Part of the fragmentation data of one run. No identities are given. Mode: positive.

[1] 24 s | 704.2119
mz,intensity
145.0490,4
163.0598,15
272.0649,3
281.0703,2
325.1128,5
353.0912,5
362.0961,34
363.0984,2
365.1051,100
366.1087,7

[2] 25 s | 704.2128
mz,intensity
145.0496,5
163.0598,14
272.0653,3
281.0700,2
325.1130,6
353.0924,5
362.0964,38
363.0982,4
365.1053,100
366.1093,6

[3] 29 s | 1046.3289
mz,intensity
163.0602,3
325.1118,6
343.1237,5
360.1462,3
362.0970,100
363.1003,8
364.0890,2
365.1037,13
533.1544,40
533.6567,14
534.1607,5
534.6602,3

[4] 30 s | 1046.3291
mz,intensity
163.0591,2
325.1099,6
343.1210,5
360.1483,3
362.0972,100
363.0982,8
364.0961,3
365.1051,11
533.1544,48
533.6551,18
534.1589,6
534.6578,2

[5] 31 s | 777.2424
mz,intensity
163.0593,5
200.0455,3
263.0563,4
264.0679,10
272.0622,9
274.0882,2
281.0697,5
282.0729,2
292.0920,2
302.0732,2
337.0234,3
345.0874,3
353.0914,13
362.0970,100
363.1060,4
364.0972,3
365.0995,2
397.0396,4
433.0279,5
435.1254,74
436.1328,8
437.1287,2

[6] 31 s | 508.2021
mz,intensity
103.0521,3
120.0805,100
121.0851,4
131.0491,2
145.0483,4
149.0603,5
163.0601,3
166.0858,64
167.0893,6
362.0943,2
365.1080,7

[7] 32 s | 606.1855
mz,intensity
182.0339,8
191.0400,16
218.0912,4
242.0540,5
255.0607,7
263.0678,9
264.0679,40
265.0683,4
272.0627,20
273.0663,5
279.0437,6
281.0695,12
321.0486,9
332.0863,5
344.0883,4
353.0915,22
354.0993,4
362.0940,100
363.1013,10
365.1102,11
435.1290,18
436.1302,9

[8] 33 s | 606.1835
mz,intensity
97.0576,5
182.0308,13
191.0381,22
200.0424,6
232.0957,5
255.0613,4
261.0321,7
264.0696,36
265.0596,5
272.0646,6
273.0650,5
279.0396,10
281.0724,18
321.0444,4
344.0822,8
353.0920,17
362.0966,100
363.0898,7
364.0933,8
365.1075,6
435.1233,27
436.1306,7

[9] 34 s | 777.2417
mz,intensity
91.0388,3
263.0602,5
264.0679,17
272.0680,7
277.0044,7
281.0702,3
295.0050,4
325.0193,3
337.0235,5
353.0981,7
354.0880,4
355.0943,3
362.0938,100
363.1023,6
365.1088,4
397.0467,7
398.0532,3
415.0468,5
433.0162,17
435.0183,5
435.1253,65
436.1442,6

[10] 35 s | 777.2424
mz,intensity
182.0340,3
200.0394,5
264.0646,16
265.0681,3
272.0659,7
273.0740,4
276.9983,15
281.0785,5
295.0101,5
321.0398,5
337.0345,5
353.0905,21
362.0955,100
363.0989,3
364.0996,3
397.0378,16
415.0466,4
433.0180,18
435.0182,10
435.1250,37
436.1244,5
483.0961,5

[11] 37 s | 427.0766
mz,intensity
139.0039,6
158.9961,13
165.9636,6
171.0014,11
177.0047,16
179.0179,10
182.0491,6
185.0160,14
189.0037,11
191.1066,6
201.0058,24
203.0175,10
207.0175,9
213.0032,9
219.0202,18
237.0299,15
259.0546,6
261.0275,63
262.0326,6
279.0391,100
280.0390,8
281.0463,8

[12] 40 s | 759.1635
mz,intensity
261.0359,20
278.0092,8
279.0387,58
297.0482,13
321.0510,63
322.0529,11
332.0814,8
353.1000,10
367.0321,9
376.6658,8
402.9688,12
417.0457,22
419.0319,10
419.0555,13
435.0600,100
437.0523,18
451.0555,12
483.1035,96
484.1053,17
552.1308,9
603.1428,54
604.1417,16

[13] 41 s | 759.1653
mz,intensity
261.0301,31
263.9842,10
279.0375,51
281.0716,7
291.0543,8
321.0508,71
351.0175,10
365.1061,11
393.0728,15
417.0444,47
435.0558,49
436.0605,16
437.0552,19
443.1003,9
452.9632,9
458.5169,10
483.1013,100
484.1031,18
510.0194,8
537.0089,7
557.6173,9
603.1422,33

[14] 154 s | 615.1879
mz,intensity
279.0926,2
301.0703,14
337.1047,100
338.1067,18
339.1037,2

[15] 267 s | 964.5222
mz,intensity
115.0877,15
199.1084,14
217.1316,14
226.1188,100
245.1315,21
328.1687,27
339.2026,50
441.2549,20
454.2619,28
507.2243,60
508.2290,19
569.3524,23
656.3850,16
737.3920,14
836.5299,14
846.4182,25
849.9403,17
850.4526,18
906.4896,18
907.0084,17
960.4865,17
964.5153,30

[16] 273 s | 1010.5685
mz,intensity
169.1312,100
183.1499,52
197.1283,73
205.1178,51
211.1448,31
230.1135,47
252.1107,35
280.1660,86
282.1816,41
298.1779,44
325.1856,93
396.2234,92
426.2363,55
448.2289,36
509.3067,73
572.3220,46
572.8333,39
622.3931,49
729.4052,46
735.4758,33
740.3741,34
862.4806,62

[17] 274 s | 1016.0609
mz,intensity
110.0697,41
169.1332,78
171.1140,33
197.1282,61
205.1198,30
325.1863,100
326.1894,26
396.2277,57
397.2262,37
408.2262,36
415.2580,24
448.2296,42
509.3041,46
572.3243,37
572.8301,35
577.3124,25
622.3928,42
729.4082,36
735.4793,26
862.4723,32
973.5378,54
973.7808,31

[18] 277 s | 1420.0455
mz,intensity
110.0702,19
183.1480,65
184.1513,20
185.1656,31
211.1416,46
213.1570,45
226.1201,40
310.2112,100
311.2133,25
324.2308,18
354.1836,29
395.3029,22
423.3038,35
453.2471,41
552.3197,41
553.3154,22
862.4681,24
1361.7721,29
1361.9983,18
1415.0570,59
1415.3059,21
1420.0460,53

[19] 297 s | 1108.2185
mz,intensity
168.0632,9
183.1540,10
198.1276,11
204.0885,15
226.1181,89
227.1231,13
230.1114,9
231.1038,9
257.1273,13
295.1809,11
323.1672,8
324.1792,10
327.1570,9
343.1992,9
345.1765,100
346.1743,13
436.2632,33
470.2502,9
555.3198,13
640.3687,9
780.4348,18
781.4355,11

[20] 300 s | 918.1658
mz,intensity
110.0720,22
129.1015,19
183.1492,57
197.1293,17
198.1256,29
211.1434,57
212.1400,18
226.1185,100
245.1277,19
252.1071,16
323.1720,31
325.1856,22
327.1673,26
354.1765,33
436.2569,23
453.2458,21
507.2223,28
511.2869,31
624.3714,46
625.3709,17
640.3815,21
729.4073,16

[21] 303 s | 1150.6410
mz,intensity
183.1476,32
198.1220,27
211.1485,33
226.1198,100
227.1231,24
257.1198,21
309.1571,19
327.1670,28
341.1768,30
342.1844,21
355.1826,16
408.2605,22
436.2588,35
452.2870,17
511.2850,33
624.3643,48
697.3649,24
788.3909,22
834.4939,28
905.4835,21
1060.6067,22
1143.6543,21

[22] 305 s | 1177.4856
mz,intensity
183.1498,17
198.1217,13
211.1433,15
226.1186,100
323.1712,20
327.1670,12
341.1821,73
342.1831,11
408.2612,11
436.2565,37
440.2476,11
511.2862,23
598.2985,18
624.3663,24
640.3735,9
697.3774,10
887.4760,15
905.4811,19
906.4950,9
946.5290,10
1059.6190,20
1060.6259,11

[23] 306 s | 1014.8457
mz,intensity
115.0848,11
129.0990,11
183.1471,35
198.1221,17
211.1427,54
226.1175,100
257.1261,14
260.1028,17
268.1329,11
323.1736,28
327.1689,13
339.1996,23
341.1843,20
436.2559,12
453.2420,13
470.2408,22
583.8289,13
598.3065,20
624.3746,13
640.3724,20
753.4388,13
905.4911,13

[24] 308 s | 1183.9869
mz,intensity
101.0740,18
129.0984,15
183.1480,25
211.1449,33
226.1181,100
268.1270,12
323.1726,15
341.1787,39
342.1815,18
436.2526,24
452.2867,19
453.2447,12
507.2238,13
511.2915,20
624.3625,17
640.3635,14
697.3758,16
1016.0811,12
1059.6007,12
1143.6548,15
1172.1426,16
1172.6022,16

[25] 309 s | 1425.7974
mz,intensity
183.1481,41
198.1226,19
211.1447,34
226.1183,100
227.1207,14
323.1749,23
339.2035,13
408.2604,19
436.2551,82
437.2545,16
440.2528,16
452.2854,14
470.2405,19
511.2859,37
598.2988,30
624.3682,26
625.3698,14
640.3782,18
640.8831,13
862.4701,13
1189.9121,15
1190.4060,16

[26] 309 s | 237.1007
mz,intensity
98.9713,3
105.0327,3
136.9675,2
137.0935,5
163.0270,3
169.0719,3
181.0414,2
183.0684,13
184.0703,2
185.0263,5
197.0567,3
200.8913,3
201.0776,13
203.7690,2
215.0231,3
219.0927,25
219.1395,3
237.1000,100

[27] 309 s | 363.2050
mz,intensity
149.0930,3
167.0234,8
176.9462,3
182.9656,3
183.0677,12
201.0792,15
219.0877,23
235.0144,3
237.0995,100
237.1374,3
238.1045,14
239.1023,6
243.0519,3
255.1147,14
255.2177,3
265.1394,3
267.9120,4
268.1708,3
290.0376,4
341.2486,3
343.1673,3
346.1914,3

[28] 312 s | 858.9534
mz,intensity
169.1321,21
183.1494,65
184.1526,24
198.1248,42
211.1439,30
212.1442,21
226.1167,100
226.1503,24
227.1185,25
245.1285,22
257.1226,23
298.1747,28
309.1551,22
323.1725,38
325.1837,23
339.2039,36
354.1773,40
436.2555,30
507.2236,28
511.2879,21
640.3777,29
729.4000,22

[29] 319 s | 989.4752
mz,intensity
110.0722,18
183.1481,54
211.1434,40
217.1369,18
226.1198,100
226.1517,19
308.1921,14
323.1716,26
327.1644,22
354.1786,30
408.2583,19
436.2567,27
448.2351,15
470.2350,15
484.7750,16
507.2350,19
598.3001,17
624.3766,21
640.3742,20
640.8826,18
697.3685,26
753.4443,20

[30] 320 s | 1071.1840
mz,intensity
110.0704,32
183.1474,91
211.1435,59
212.1437,26
226.1177,100
226.1536,26
230.1171,22
323.1713,43
327.1661,54
339.2004,33
354.1743,27
355.1793,26
436.2521,26
453.2423,22
470.2364,26
511.2872,40
572.3483,22
598.3023,47
624.3669,25
640.3759,33
785.4350,25
862.4762,23

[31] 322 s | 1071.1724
mz,intensity
183.1472,74
197.1310,21
198.1218,18
211.1426,52
217.1331,22
226.1181,100
228.1335,22
268.1282,18
280.1678,17
323.1747,22
327.1650,32
426.2297,20
436.2553,34
444.2344,17
448.2328,17
485.2402,16
507.2162,23
511.2885,24
552.3110,21
598.3038,21
624.3690,18
862.4739,26

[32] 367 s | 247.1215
mz,intensity
98.9809,7
116.9706,6
127.0053,7
153.0135,7
157.0497,5
169.9583,5
175.9983,7
181.0380,6
190.0748,6
197.0567,6
205.0825,7
211.0627,7
211.1017,14
212.1097,5
213.0841,6
228.9632,5
229.1114,48
229.2466,5
247.1234,100

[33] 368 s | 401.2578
mz,intensity
211.1047,12
212.1015,2
213.1315,3
229.1105,18
230.1213,2
247.1206,70
248.1243,7
249.1519,12
250.1566,3
265.1314,100
266.1354,10
267.1296,6
269.1569,2
283.1425,13
288.1431,3
289.1431,2
309.1740,6

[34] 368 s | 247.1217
mz,intensity
129.0385,7
134.0249,10
148.0875,17
160.9930,8
163.1127,8
167.0310,10
176.0405,10
180.9638,9
190.9661,11
196.1378,8
205.0386,10
211.1008,8
212.1024,12
225.0522,11
227.0609,9
229.1096,43
231.1159,8
245.2089,8
247.1218,100

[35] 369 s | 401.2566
mz,intensity
116.9698,4
133.9701,3
134.0700,4
153.0081,4
154.9834,4
186.9537,4
211.1000,14
211.1287,4
229.1159,12
230.1142,6
233.1047,3
247.1207,69
248.1217,5
249.1564,6
259.9058,4
265.1323,100
266.1392,11
267.1387,5
283.1424,11
307.1792,4
309.1680,6
362.0975,3

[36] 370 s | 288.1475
mz,intensity
99.0104,5
118.0567,6
147.0530,5
150.9602,5
165.0081,5
184.9499,7
211.1001,43
223.9501,7
229.1124,25
230.0260,6
236.1937,5
242.2465,11
245.0734,7
247.1223,94
247.2651,5
248.1240,12
263.0683,7
265.0925,5
265.1308,100
266.1334,17
268.9456,5
283.1410,23

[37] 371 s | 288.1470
mz,intensity
133.0352,5
179.0186,4
183.0655,4
189.0010,5
190.0837,6
190.9606,5
211.1012,23
214.0517,6
215.1085,5
227.9446,4
229.1089,25
242.8673,5
247.1221,61
248.1287,12
248.2387,4
250.0748,5
250.8464,5
259.1216,6
265.1317,100
267.1405,7
280.9030,5
283.1464,10

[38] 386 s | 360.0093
mz,intensity
105.0380,5
134.9956,4
205.0373,4
213.0829,6
223.0290,3
239.1351,10
240.1317,7
241.1416,8
241.9209,4
257.1425,35
259.1535,3
259.2173,3
262.9151,3
272.9546,3
275.1501,100
276.1557,17
277.1542,6
293.1209,3
293.1626,37
294.1735,7
311.1687,11

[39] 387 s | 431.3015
mz,intensity
95.0844,9
109.1021,8
112.0272,13
131.0027,25
149.0117,33
167.0217,68
185.0339,10
203.1114,47
212.1164,8
223.0491,100
239.1311,22
257.1398,29
257.2128,9
275.1519,82
276.1518,13
293.1632,41
294.1932,36
294.6966,19
331.1780,62
332.1812,9
349.1883,80
350.1913,17

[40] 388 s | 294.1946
mz,intensity
95.0877,5
98.9736,9
103.0232,5
109.1027,5
112.9927,4
116.9617,4
131.0016,28
149.0119,39
167.0227,45
179.0174,3
185.0362,5
223.0480,15
235.1284,5
239.1322,22
240.1346,5
255.1283,5
257.1443,22
257.2047,4
258.1451,5
275.1169,5
275.1509,100
276.1551,17

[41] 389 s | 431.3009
mz,intensity
112.0303,27
131.0004,29
149.0110,77
167.0224,51
190.9597,10
203.1106,43
223.0485,100
224.0590,10
239.1334,15
257.1403,26
257.2085,12
275.1511,85
276.1675,11
277.1649,11
293.1618,59
294.1593,10
294.1922,24
313.1678,16
331.1770,36
332.1766,9
349.1887,73
350.1928,16

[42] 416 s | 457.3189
mz,intensity
239.1321,13
240.1344,2
257.1418,24
275.1523,100
276.1571,10
277.1855,5
293.1634,46
294.1684,5
311.1744,7

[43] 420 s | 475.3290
mz,intensity
239.1295,10
257.1421,22
259.1469,2
275.1523,100
276.1589,8
277.1604,4
293.1641,44
294.1675,4
295.1606,2
311.1772,7

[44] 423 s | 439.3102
mz,intensity
202.8988,2
233.0677,2
239.1327,15
257.1418,19
258.1477,3
275.1530,100
276.1552,10
277.1534,2
293.1045,2
293.1628,39
294.1651,6
311.1754,6
353.1997,4
437.2328,2

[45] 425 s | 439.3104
mz,intensity
149.0662,6
182.9980,5
198.0009,7
199.0216,5
201.1803,6
239.1252,12
257.1061,7
257.1444,38
275.1522,100
276.1532,13
293.1618,69
294.1722,6
295.1696,6
311.1748,11
312.1749,8
325.0880,5
327.9700,5
335.0575,5
354.2001,5
365.1462,5
380.0144,5
398.7925,6

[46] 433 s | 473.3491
mz,intensity
95.0822,5
112.0284,21
131.0013,24
149.0123,23
167.0215,31
185.0350,6
211.2029,8
217.1273,50
223.0486,77
226.1315,7
267.1627,19
285.1735,30
285.2420,14
303.1854,100
304.1878,14
321.1953,24
322.2262,67
322.7249,12
359.2116,55
360.2141,13
377.2216,46
378.2240,7

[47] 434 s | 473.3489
mz,intensity
95.0826,7
109.1008,6
112.0284,18
131.0009,21
149.0107,20
167.0229,23
211.2066,9
217.1261,38
223.0488,74
226.1311,9
267.1633,23
285.1732,30
285.2427,10
303.1836,100
304.1875,20
305.1885,6
321.1931,22
322.2256,58
322.7279,15
359.2121,62
360.2137,7
377.2203,55

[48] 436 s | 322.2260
mz,intensity
83.0850,4
85.1009,4
98.9829,4
109.1028,4
112.9934,4
116.9842,4
131.0014,25
131.0287,4
149.0116,25
161.0174,4
167.0228,28
189.0059,4
193.1937,3
211.1980,4
223.0508,24
267.1613,22
275.0981,4
285.1736,28
285.2408,5
303.1839,100
304.1822,7
311.1854,4

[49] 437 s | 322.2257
mz,intensity
98.9792,6
131.0016,24
141.0234,4
149.0106,19
167.0218,24
168.0307,4
193.0501,4
198.9639,4
223.0479,6
249.1850,4
254.2491,4
265.1447,6
267.1618,21
279.1080,4
285.1738,27
285.2389,4
287.1670,5
289.1766,5
295.1094,5
301.1705,9
303.1820,100
304.1864,6

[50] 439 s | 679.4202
mz,intensity
149.0094,5
184.0736,4
267.1650,8
285.1725,21
286.1797,5
303.1850,100
304.1851,14
321.1967,26
341.2030,19
359.2092,39
360.2154,6
365.1351,6
375.2491,16
377.1713,9
377.2185,17
377.2666,4
395.1865,6
551.4056,6
552.4014,5
569.4094,21
570.4135,7
587.4160,8

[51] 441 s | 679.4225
mz,intensity
184.0724,10
267.1638,12
285.1747,33
286.1748,10
291.7036,5
303.1853,100
315.1623,18
317.1799,7
321.1986,27
341.1976,21
359.2129,38
360.2162,11
365.1030,6
365.1291,6
375.2479,18
377.1718,5
377.2184,18
378.2184,6
395.1872,14
551.3901,13
569.4101,16
570.4132,8

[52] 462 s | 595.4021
mz,intensity
301.1989,2
317.1783,81
318.1827,13
335.1884,100
336.1918,21

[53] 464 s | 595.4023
mz,intensity
301.2015,3
317.1780,67
318.1845,8
335.1887,100
336.1924,16
337.1891,3
353.1993,3

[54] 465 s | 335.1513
mz,intensity
110.9740,10
140.9886,13
142.9799,18
142.9971,10
146.9967,9
149.0103,20
150.9823,11
153.9900,17
155.9899,10
161.0062,14
165.0035,9
167.0310,9
174.9872,16
182.0297,9
183.0318,9
185.0005,11
189.0031,26
226.0451,11
241.0571,10
317.1777,100
318.1794,11
333.1502,15

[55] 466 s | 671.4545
mz,intensity
273.0785,2
281.0327,2
317.1773,73
318.1826,9
319.1955,14
320.1978,3
321.1406,2
335.1897,100
335.2625,2
336.1887,19
337.2032,48
338.2034,9
339.1706,2
341.1943,2
353.2017,9
355.2173,13
356.2244,2
360.1320,2
393.2312,5
527.0160,3
668.3997,4
669.3917,2

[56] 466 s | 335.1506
mz,intensity
140.9843,25
141.9875,8
142.9977,7
146.9924,12
149.0091,6
150.0609,6
153.0211,8
153.9908,9
157.0112,8
165.0041,11
167.0179,6
170.9944,12
171.0320,6
174.9895,13
182.0324,5
189.0040,17
201.0058,8
209.0112,6
279.1280,5
317.1772,100
318.1842,20
333.1569,8

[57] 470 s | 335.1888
mz,intensity
112.9878,7
128.9824,8
140.9837,21
149.0604,15
150.0359,9
150.0592,14
156.9592,9
163.0013,14
169.0112,13
174.9879,18
185.0099,10
189.0036,22
191.0011,11
199.0288,13
203.0652,8
218.0141,8
222.0523,7
317.1798,69
318.1910,20
330.1073,11
333.1517,15
335.1909,100

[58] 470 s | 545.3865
mz,intensity
147.9780,5
169.0274,5
210.0927,6
214.0379,5
239.1537,7
247.0469,5
249.1060,7
303.1828,6
317.1793,79
318.1878,6
328.7037,7
335.1902,100
336.1948,8
337.2020,12
341.1719,6
353.1999,7
360.3199,6
377.1536,7
482.2269,6
503.1461,5
528.4734,10
530.4050,6

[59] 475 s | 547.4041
mz,intensity
140.0679,3
293.1796,23
294.1788,3
311.1890,94
312.1926,13
313.1920,5
329.1995,100
330.1984,8
331.2070,3
337.1021,5

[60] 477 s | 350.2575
mz,intensity
81.0720,5
95.0850,7
103.0233,5
123.1157,9
131.0027,9
137.1418,5
142.9764,5
149.0103,16
150.0148,5
167.0234,8
172.0314,5
223.0481,8
225.0501,5
239.2365,6
257.2464,5
295.1929,21
308.1462,5
313.2030,54
313.2754,27
314.2753,8
331.2141,100
332.2110,8

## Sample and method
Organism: Homo sapiens
Acquired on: maXis
Study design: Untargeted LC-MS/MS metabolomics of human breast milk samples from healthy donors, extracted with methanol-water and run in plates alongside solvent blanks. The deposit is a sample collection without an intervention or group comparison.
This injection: extract: methanol-water (4:1); method: positive ESI, C18 RP-UPLC, maXis Impact, 5 uL injection; material: breast milk; clinical group: healthy
